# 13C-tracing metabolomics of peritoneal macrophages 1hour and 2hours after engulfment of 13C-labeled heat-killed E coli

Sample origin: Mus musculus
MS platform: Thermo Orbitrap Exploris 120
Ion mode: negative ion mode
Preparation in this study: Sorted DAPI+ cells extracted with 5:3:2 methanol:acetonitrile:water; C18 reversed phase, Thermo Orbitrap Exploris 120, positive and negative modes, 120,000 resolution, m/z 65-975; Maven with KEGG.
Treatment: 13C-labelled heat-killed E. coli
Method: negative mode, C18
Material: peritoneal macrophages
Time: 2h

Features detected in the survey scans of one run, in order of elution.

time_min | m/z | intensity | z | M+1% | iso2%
0.75 | 272.958 | 7.4e4 | - | - | -
0.75 | 120.032 | 2.9e5 | - | - | -
0.75 | 226.996 | 2.1e5 | - | - | -
0.75 | 290.945 | 1.4e5 | - | - | -
0.75 | 204.971 | 9.4e4 | - | - | -
0.76 | 217.003 | 4.7e5 | - | - | -
0.76 | 202.987 | 4.3e5 | - | - | -
0.77 | 112.986 | 6.9e5 | - | - | -
0.77 | 188.972 | 2.4e5 | - | - | -
0.77 | 78.959 | 1.0e5 | - | - | -
0.78 | 202.987 | 4.6e5 | - | - | -
0.78 | 143.916 | 1.3e5 | - | - | -
0.78 | 201.026 | 9.7e4 | - | - | -
0.78 | 187.010 | 9.4e4 | - | - | -
0.78 | 160.977 | 7.8e4 | - | - | -
0.78 | 134.895 | 4.3e5 | - | - | -
0.78 | 174.992 | 7.9e4 | - | - | -
0.79 | 136.892 | 1.5e5 | - | - | -
0.79 | 80.917 | 3.8e5 | - | - | -
0.79 | 195.906 | 1.2e5 | - | - | -
0.81 | 96.970 | 4.9e5 | - | - | -
0.81 | 136.892 | 1.7e5 | - | - | -
0.82 | 80.917 | 3.9e5 | - | - | -
0.83 | 158.893 | 7.8e4 | - | - | -
0.83 | 117.929 | 1.9e5 | - | - | -
0.83 | 84.991 | 1.1e5 | - | - | -
0.84 | 188.972 | 2.2e5 | - | - | -
0.84 | 93.021 | 1.1e5 | - | - | -
0.84 | 162.893 | 2.0e5 | - | - | -
0.84 | 78.919 | 3.6e5 | - | - | -
0.84 | 68.014 | 1.2e5 | - | - | -
0.85 | 134.895 | 6.8e5 | - | - | -
0.85 | 127.001 | 4.8e5 | - | - | -
0.85 | 136.892 | 2.1e5 | - | - | -
0.85 | 84.991 | 1.0e5 | - | - | -
0.85 | 135.895 | 8.2e4 | - | - | -
0.86 | 117.929 | 2.0e5 | - | - | -
0.87 | 188.972 | 2.0e5 | - | - | -
0.87 | 98.025 | 8.4e4 | - | - | -
0.88 | 141.017 | 5.8e5 | - | - | -
0.88 | 83.025 | 2.7e5 | - | - | -
0.88 | 68.014 | 1.5e5 | - | - | -
0.88 | 134.895 | 5.9e5 | - | - | -
0.88 | 202.987 | 3.6e5 | - | - | -
0.88 | 156.895 | 1.2e5 | - | - | -
0.91 | 201.026 | 7.7e4 | - | - | -
0.92 | 143.916 | 1.3e5 | - | - | -
0.94 | 96.970 | 3.1e5 | - | - | -
0.94 | 68.014 | 1.6e5 | - | - | -
0.94 | 75.009 | 1.3e5 | - | - | -
0.95 | 143.916 | 1.4e5 | - | - | -
0.96 | 93.021 | 1.1e5 | - | - | -
0.97 | 126.965 | 4.2e5 | - | - | -
0.97 | 127.001 | 4.2e5 | - | - | -
0.98 | 141.017 | 5.3e5 | - | - | -
0.98 | 96.970 | 2.8e5 | - | - | -
0.98 | 80.002 | 8.4e4 | - | - | -
0.99 | 188.972 | 1.8e5 | - | - | -
0.99 | 194.906 | 4.3e5 | - | - | -
1.00 | 83.025 | 2.6e5 | - | - | -
1.00 | 160.893 | 1.4e5 | - | - | -
1.00 | 164.072 | 5.9e5 | - | - | -
1.01 | 83.025 | 3.0e5 | - | - | -
1.01 | 251.104 | 1.2e5 | 1 | 13 | -
1.01 | 109.041 | 7.2e4 | - | - | -
1.02 | 68.014 | 1.4e5 | - | - | -
1.02 | 161.894 | 8.2e4 | - | - | -
1.02 | 126.965 | 4.0e5 | - | - | -
1.02 | 188.972 | 1.8e5 | - | - | -
1.03 | 141.017 | 4.6e5 | - | - | -
1.03 | 156.895 | 1.2e5 | - | - | -
1.03 | 93.021 | 1.1e5 | - | - | -
1.04 | 75.009 | 1.3e5 | - | - | -
1.04 | 188.972 | 1.7e5 | - | - | -
1.05 | 141.017 | 4.8e5 | - | - | -
1.05 | 202.987 | 3.0e5 | - | - | -
1.06 | 177.968 | 9.6e4 | - | - | -
1.06 | 80.917 | 3.6e5 | - | - | -
1.07 | 156.895 | 9.6e4 | - | - | -
1.07 | 158.893 | 7.1e4 | - | - | -
1.08 | 96.970 | 2.2e5 | - | - | -
1.08 | 127.001 | 4.0e5 | - | - | -
1.09 | 141.017 | 5.0e5 | - | - | -
1.09 | 126.965 | 4.3e5 | - | - | -
1.09 | 83.025 | 2.8e5 | - | - | -
1.09 | 93.021 | 1.1e5 | - | - | -
1.10 | 194.906 | 4.3e5 | - | - | -
1.10 | 143.916 | 1.9e5 | - | - | -
1.11 | 117.929 | 2.0e5 | 1 | 10 | -
1.11 | 188.972 | 1.7e5 | - | - | -
1.11 | 68.014 | 1.4e5 | - | - | -
1.11 | 80.917 | 3.9e5 | - | - | -
1.11 | 83.025 | 2.6e5 | - | - | -
1.11 | 159.894 | 1.3e5 | - | - | -
1.11 | 165.075 | 9.4e4 | - | - | -
1.11 | 132.923 | 8.9e4 | - | - | -
1.12 | 156.895 | 1.1e5 | - | - | -
1.12 | 166.994 | 8.2e4 | - | - | -
1.12 | 141.017 | 4.6e5 | - | - | -
1.12 | 194.906 | 4.6e5 | - | - | -
1.13 | 134.895 | 4.9e5 | - | - | -
1.13 | 127.001 | 3.7e5 | - | - | -
1.14 | 177.968 | 1.0e5 | - | - | -
1.14 | 240.871 | 9.4e4 | - | - | -
1.14 | 98.025 | 8.4e4 | - | - | -
1.15 | 80.002 | 7.4e4 | - | - | -
1.15 | 161.894 | 7.4e4 | - | - | -
1.16 | 141.017 | 4.6e5 | - | - | -
1.16 | 161.022 | 9.1e4 | - | - | -
1.16 | 126.965 | 4.0e5 | - | - | -
1.16 | 112.986 | 3.8e5 | - | - | -
1.16 | 188.972 | 1.7e5 | - | - | -
1.16 | 165.075 | 9.6e4 | - | - | -
1.16 | 84.991 | 8.1e4 | - | - | -
1.17 | 89.024 | 1.1e5 | - | - | -
1.17 | 116.972 | 8.1e4 | - | - | -
1.17 | 127.001 | 3.8e5 | - | - | -
1.17 | 117.929 | 2.0e5 | - | - | -
1.17 | 68.014 | 1.3e5 | - | - | -
1.17 | 160.038 | 7.5e4 | - | - | -
1.18 | 83.025 | 2.7e5 | - | - | -
1.18 | 75.009 | 1.2e5 | - | - | -
1.18 | 158.893 | 7.7e4 | - | - | -
1.19 | 194.906 | 4.4e5 | - | - | -
1.19 | 80.917 | 4.0e5 | - | - | -
1.19 | 93.021 | 1.1e5 | - | - | -
1.19 | 202.987 | 3.1e5 | - | - | -
1.20 | 156.895 | 1.1e5 | - | - | -
1.22 | 101.024 | 1.3e5 | - | - | -
1.22 | 112.986 | 3.8e5 | - | - | -
1.22 | 117.929 | 1.8e5 | - | - | -
1.23 | 134.895 | 4.6e5 | - | - | -
1.23 | 93.021 | 1.1e5 | - | - | -
1.23 | 96.970 | 1.8e5 | - | - | -
1.24 | 202.987 | 3.1e5 | - | - | -
1.24 | 117.929 | 1.8e5 | - | - | -
1.24 | 143.916 | 1.8e5 | - | - | -
1.24 | 98.025 | 9.3e4 | - | - | -
1.24 | 188.972 | 1.7e5 | - | - | -
1.24 | 75.009 | 1.2e5 | - | - | -
1.24 | 161.022 | 8.7e4 | 1 | 9 | -
1.26 | 126.965 | 4.2e5 | - | - | -
1.27 | 127.001 | 4.1e5 | - | - | -
1.27 | 93.021 | 1.0e5 | - | - | -
1.28 | 141.017 | 4.7e5 | - | - | -
1.28 | 217.003 | 3.0e5 | - | - | -
1.28 | 96.970 | 1.7e5 | - | - | -
1.28 | 89.024 | 1.1e5 | - | - | -
1.28 | 134.895 | 4.9e5 | - | - | -
1.30 | 112.986 | 3.9e5 | - | - | -
1.30 | 98.025 | 7.7e4 | - | - | -
1.31 | 117.929 | 1.8e5 | - | - | -
1.31 | 89.024 | 9.0e4 | - | - | -
1.31 | 141.017 | 4.7e5 | - | - | -
1.32 | 68.014 | 1.1e5 | - | - | -
1.32 | 126.965 | 4.3e5 | - | - | -
1.32 | 78.919 | 3.7e5 | - | - | -
1.32 | 83.025 | 2.3e5 | - | - | -
1.32 | 132.923 | 8.6e4 | - | - | -
1.33 | 75.009 | 1.3e5 | - | - | -
1.33 | 93.021 | 1.1e5 | - | - | -
1.33 | 98.025 | 7.3e4 | - | - | -
1.34 | 188.972 | 1.7e5 | - | - | -
1.35 | 194.906 | 3.7e5 | - | - | -
1.35 | 78.919 | 3.6e5 | - | - | -
1.35 | 83.025 | 2.3e5 | - | - | -
1.35 | 93.021 | 1.1e5 | - | - | -
1.35 | 160.038 | 8.1e4 | - | - | -
1.36 | 202.987 | 3.2e5 | - | - | -
1.36 | 143.916 | 2.2e5 | - | - | -
1.36 | 117.929 | 1.9e5 | - | - | -
1.36 | 68.014 | 1.1e5 | - | - | -
1.36 | 96.970 | 1.6e5 | - | - | -
1.36 | 101.024 | 1.2e5 | - | - | -
1.36 | 89.024 | 9.9e4 | - | - | -
1.37 | 132.923 | 9.2e4 | - | - | -
1.37 | 112.986 | 3.5e5 | - | - | -
1.38 | 117.929 | 1.9e5 | - | - | -
1.38 | 116.972 | 1.0e5 | - | - | -
1.39 | 194.906 | 3.7e5 | - | - | -
1.39 | 134.895 | 4.9e5 | - | - | -
1.39 | 96.970 | 1.5e5 | - | - | -
1.40 | 127.001 | 3.7e5 | - | - | -
1.40 | 177.968 | 1.1e5 | - | - | -
1.40 | 89.024 | 9.6e4 | - | - | -
1.40 | 188.972 | 1.7e5 | - | - | -
1.41 | 141.017 | 4.8e5 | - | - | -
1.41 | 75.009 | 1.2e5 | - | - | -
1.41 | 201.026 | 1.1e5 | - | - | -
1.41 | 221.093 | 9.9e4 | 1 | 13 | -
1.41 | 98.025 | 8.4e4 | - | - | -
1.42 | 126.965 | 4.3e5 | - | - | -
1.42 | 89.024 | 1.0e5 | - | - | -
1.42 | 96.970 | 1.6e5 | - | - | -
1.43 | 194.906 | 3.5e5 | - | - | -
1.43 | 156.895 | 1.1e5 | - | - | -
1.43 | 217.003 | 2.8e5 | - | - | -
1.43 | 80.002 | 8.0e4 | - | - | -
1.44 | 134.895 | 4.2e5 | - | - | -
1.44 | 188.972 | 1.7e5 | - | - | -
1.44 | 96.960 | 7.2e4 | - | - | -
1.45 | 127.001 | 3.9e5 | - | - | -
1.45 | 194.906 | 3.6e5 | - | - | -
1.45 | 117.929 | 1.9e5 | - | - | -
1.46 | 78.919 | 3.6e5 | - | - | -
1.46 | 66.010 | 9.1e4 | - | - | -
1.47 | 93.021 | 1.1e5 | - | - | -
1.47 | 78.919 | 3.5e5 | - | - | -
1.48 | 83.025 | 2.4e5 | - | - | -
1.49 | 194.906 | 3.8e5 | - | - | -
1.49 | 93.021 | 1.0e5 | - | - | -
1.50 | 103.040 | 2.2e5 | - | - | -
1.50 | 117.929 | 2.0e5 | - | - | -
1.50 | 75.009 | 1.2e5 | - | - | -
1.50 | 83.025 | 2.3e5 | - | - | -
1.50 | 143.916 | 1.9e5 | - | - | -
1.51 | 127.001 | 3.9e5 | - | - | -
1.51 | 134.895 | 3.6e5 | - | - | -
1.51 | 188.972 | 1.9e5 | - | - | -
1.51 | 89.024 | 1.1e5 | - | - | -
1.52 | 158.893 | 7.1e4 | - | - | -
1.52 | 117.929 | 1.7e5 | - | - | -
1.53 | 194.906 | 4.2e5 | - | - | -
1.55 | 98.025 | 7.7e4 | - | - | -
1.56 | 127.001 | 4.2e5 | - | - | -
1.56 | 194.906 | 3.8e5 | - | - | -
1.56 | 159.894 | 1.0e5 | - | - | -
1.56 | 166.994 | 8.1e4 | - | - | -
1.57 | 78.919 | 3.5e5 | - | - | -
1.58 | 89.024 | 9.8e4 | - | - | -
1.58 | 80.002 | 7.3e4 | - | - | -
1.58 | 75.009 | 1.1e5 | - | - | -
1.59 | 117.929 | 1.7e5 | - | - | -
1.59 | 162.894 | 1.5e5 | - | - | -
1.60 | 134.895 | 4.6e5 | - | - | -
1.60 | 188.972 | 2.1e5 | - | - | -
1.60 | 177.968 | 1.3e5 | - | - | -
1.61 | 202.987 | 3.3e5 | - | - | -
1.61 | 89.024 | 1.0e5 | - | - | -
1.61 | 160.038 | 8.0e4 | - | - | -
1.62 | 117.929 | 1.6e5 | - | - | -
1.62 | 112.986 | 4.3e5 | - | - | -
1.63 | 134.895 | 4.6e5 | - | - | -
1.63 | 127.001 | 4.2e5 | - | - | -
1.63 | 126.965 | 4.2e5 | - | - | -
1.63 | 80.917 | 3.4e5 | - | - | -
1.63 | 217.003 | 3.2e5 | - | - | -
1.63 | 93.021 | 1.1e5 | - | - | -
1.64 | 102.957 | 8.9e4 | - | - | -
1.65 | 98.025 | 7.8e4 | - | - | -
1.65 | 117.929 | 1.6e5 | - | - | -
1.65 | 161.022 | 9.0e4 | - | - | -
1.65 | 127.001 | 4.1e5 | - | - | -
1.66 | 134.895 | 4.3e5 | - | - | -
1.66 | 202.987 | 3.8e5 | - | - | -
1.66 | 89.024 | 1.2e5 | - | - | -
1.67 | 187.098 | 2.0e5 | 1 | 9 | -
1.68 | 134.047 | 2.5e5 | - | - | -
1.69 | 253.061 | 8.4e4 | - | - | -
1.69 | 83.025 | 2.8e5 | - | - | -
1.69 | 199.007 | 1.1e5 | - | - | -
1.69 | 68.014 | 1.1e5 | - | - | -
1.70 | 143.916 | 2.8e5 | - | - | -
1.70 | 221.958 | 1.0e5 | - | - | -
1.70 | 174.955 | 9.4e4 | - | - | -
1.70 | 320.173 | 9.2e4 | - | - | -
1.70 | 172.994 | 8.5e4 | - | - | -
1.70 | 202.987 | 4.0e5 | - | - | -
1.70 | 261.128 | 3.3e5 | 1 | 10 | -
1.70 | 187.010 | 1.8e5 | - | - | -
1.70 | 220.960 | 1.3e5 | 1 | 7 | -
1.70 | 247.119 | 8.4e4 | - | - | -
1.70 | 706.813 | 7.4e4 | 2 | 74 | -
1.70 | 227.140 | 1.7e5 | 1 | 12 | -
1.70 | 214.120 | 1.6e5 | - | - | -
1.70 | 880.878 | 1.4e5 | - | - | -
1.70 | 118.904 | 1.3e5 | - | - | -
1.70 | 587.251 | 1.3e5 | - | - | -
1.71 | 293.151 | 3.8e5 | 1 | 17 | -
1.71 | 116.907 | 2.2e5 | - | - | -
1.71 | 268.059 | 1.5e5 | - | - | -
1.71 | 581.258 | 1.1e5 | - | - | -
1.71 | 160.897 | 8.4e4 | - | - | -
1.71 | 260.104 | 8.0e4 | - | - | -
1.71 | 267.081 | 4.5e5 | - | - | -
1.71 | 273.098 | 3.2e5 | 1 | 15 | -
1.71 | 201.113 | 1.4e5 | - | - | -
1.72 | 263.140 | 3.6e5 | - | - | -
1.72 | 275.114 | 2.9e5 | 1 | 12 | -
1.72 | 375.166 | 1.0e5 | - | - | -
1.72 | 199.098 | 9.2e4 | - | - | -
1.72 | 259.119 | 4.8e5 | 1 | 13 | 9
1.72 | 327.135 | 4.1e5 | 1 | 17 | -
1.72 | 611.311 | 1.9e5 | 2 | 73 | -
1.72 | 236.971 | 1.8e5 | - | - | -
1.72 | 257.103 | 1.5e5 | - | - | -
1.72 | 192.017 | 1.5e5 | - | - | -
1.72 | 303.138 | 1.3e5 | - | - | -
1.72 | 634.275 | 1.3e5 | 3 | 81 | -
1.72 | 215.012 | 9.7e4 | 3 | 38 | -
1.72 | 952.416 | 8.4e4 | - | - | -
1.72 | 887.886 | 7.9e4 | 2 | 99 | -
1.73 | 213.012 | 2.7e5 | 2 | 20 | -
1.73 | 188.972 | 2.6e5 | 1 | 7 | -
1.73 | 85.030 | 2.0e5 | - | - | -
1.73 | 917.969 | 1.7e5 | 2 | 85 | -
1.73 | 689.361 | 1.5e5 | 2 | 57 | -
1.73 | 273.134 | 1.2e5 | - | - | -
1.73 | 218.960 | 9.3e4 | - | - | -
1.73 | 261.134 | 5.5e5 | 1 | 13 | -
1.73 | 185.028 | 4.2e5 | 1 | 8 | -
1.73 | 295.112 | 1.4e5 | - | - | -
1.73 | 201.026 | 1.4e5 | - | - | -
1.73 | 215.092 | 9.9e4 | - | - | -
1.73 | 106.041 | 9.5e4 | - | - | -
1.73 | 687.685 | 8.3e4 | 3 | 79 | -
1.74 | 360.239 | 2.1e5 | - | - | -
1.74 | 199.025 | 1.9e5 | - | - | -
1.74 | 213.964 | 1.2e5 | - | - | -
1.74 | 616.776 | 9.5e4 | 2 | 74 | -
1.74 | 217.003 | 3.9e5 | - | - | -
1.74 | 232.975 | 1.5e5 | - | - | -
1.74 | 177.968 | 1.4e5 | - | - | -
1.74 | 588.266 | 1.2e5 | 2 | 59 | -
1.74 | 389.182 | 9.5e4 | - | - | -
1.74 | 277.156 | 6.8e5 | 1 | 14 | -
1.74 | 206.033 | 2.3e5 | - | - | -
1.74 | 307.112 | 8.1e4 | - | - | -
1.74 | 256.155 | 7.6e4 | - | - | -
1.75 | 353.049 | 4.9e5 | 1 | 20 | -
1.75 | 182.009 | 2.6e5 | 1 | 9 | -
1.75 | 557.331 | 1.3e5 | - | - | -
1.75 | 115.921 | 1.3e5 | - | - | -
1.75 | 178.067 | 1.1e5 | - | - | -
1.75 | 316.167 | 1.1e5 | - | - | -
1.75 | 231.124 | 8.7e4 | - | - | -
1.75 | 183.005 | 7.6e4 | - | - | -
1.75 | 212.979 | 5.6e5 | - | - | -
1.75 | 234.976 | 4.2e5 | 1 | 7 | -
1.75 | 145.043 | 4.0e5 | 1 | 13 | -
1.75 | 243.124 | 2.6e5 | 1 | 13 | -
1.75 | 213.041 | 2.5e5 | - | - | -
1.75 | 235.974 | 2.4e5 | - | - | -
1.75 | 100.934 | 1.6e5 | - | - | -
1.75 | 333.092 | 1.6e5 | 1 | 16 | -
1.75 | 157.087 | 1.5e5 | - | - | -
1.75 | 192.049 | 1.3e5 | - | - | -
1.75 | 213.015 | 1.0e5 | - | - | -
1.75 | 231.160 | 1.0e5 | - | - | -
1.75 | 209.095 | 7.9e4 | - | - | -
1.76 | 361.150 | 3.7e5 | 1 | 23 | -
1.76 | 159.103 | 1.7e5 | - | - | -
1.76 | 185.075 | 1.3e5 | - | - | -
1.76 | 311.140 | 1.2e5 | - | - | -
1.76 | 255.124 | 7.8e4 | - | - | -
1.76 | 78.919 | 4.0e5 | - | - | -
1.76 | 173.118 | 3.9e5 | - | - | -
1.76 | 222.085 | 3.1e5 | - | - | -
1.76 | 183.103 | 2.3e5 | 1 | 9 | -
1.76 | 287.150 | 2.1e5 | - | - | -
1.76 | 220.049 | 2.1e5 | - | - | -
1.76 | 297.171 | 1.9e5 | - | - | -
1.76 | 192.083 | 1.4e5 | - | - | -
1.76 | 403.197 | 1.2e5 | - | - | -
1.76 | 341.161 | 7.9e4 | - | - | -
1.77 | 214.145 | 5.4e5 | 1 | 12 | -
1.77 | 257.139 | 1.2e5 | - | - | -
1.77 | 295.122 | 1.1e5 | - | - | -
1.77 | 461.167 | 9.7e4 | - | - | -
1.77 | 241.075 | 5.3e5 | - | - | -
1.77 | 227.057 | 2.2e5 | 2 | 27 | -
1.77 | 174.956 | 1.0e5 | - | - | -
1.77 | 213.113 | 1.0e5 | - | - | -
1.77 | 173.037 | 8.0e4 | - | - | -
1.77 | 227.041 | 7.9e4 | - | - | -
1.77 | 165.056 | 7.8e4 | - | - | -
1.78 | 227.129 | 2.4e5 | 1 | 17 | -
1.78 | 239.129 | 1.5e5 | - | - | -
1.78 | 78.919 | 4.2e5 | - | - | -
1.78 | 85.029 | 1.6e5 | - | - | -
1.78 | 240.064 | 1.4e5 | - | - | -
1.78 | 469.136 | 1.4e5 | - | - | -
1.78 | 211.098 | 8.4e4 | - | - | -
1.79 | 236.096 | 3.3e5 | - | - | -
1.79 | 289.129 | 1.2e5 | - | - | -
1.79 | 280.000 | 1.0e5 | - | - | -
1.79 | 224.056 | 9.0e4 | - | - | -
1.79 | 329.124 | 9.0e4 | - | - | -
1.79 | 157.069 | 8.6e4 | - | - | -
1.79 | 235.062 | 8.3e4 | - | - | -
1.79 | 483.152 | 5.7e5 | 1 | 30 | -
1.79 | 242.070 | 3.5e5 | 2 | 34 | -
1.79 | 505.134 | 1.9e5 | - | - | -
1.79 | 331.140 | 1.1e5 | - | - | -
1.79 | 495.152 | 9.5e4 | - | - | -
1.79 | 303.145 | 9.3e4 | - | - | -
1.79 | 201.077 | 9.2e4 | - | - | -
1.79 | 247.072 | 5.8e5 | 2 | 26 | -
1.79 | 322.000 | 2.8e5 | - | - | -
1.79 | 189.077 | 2.6e5 | - | - | -
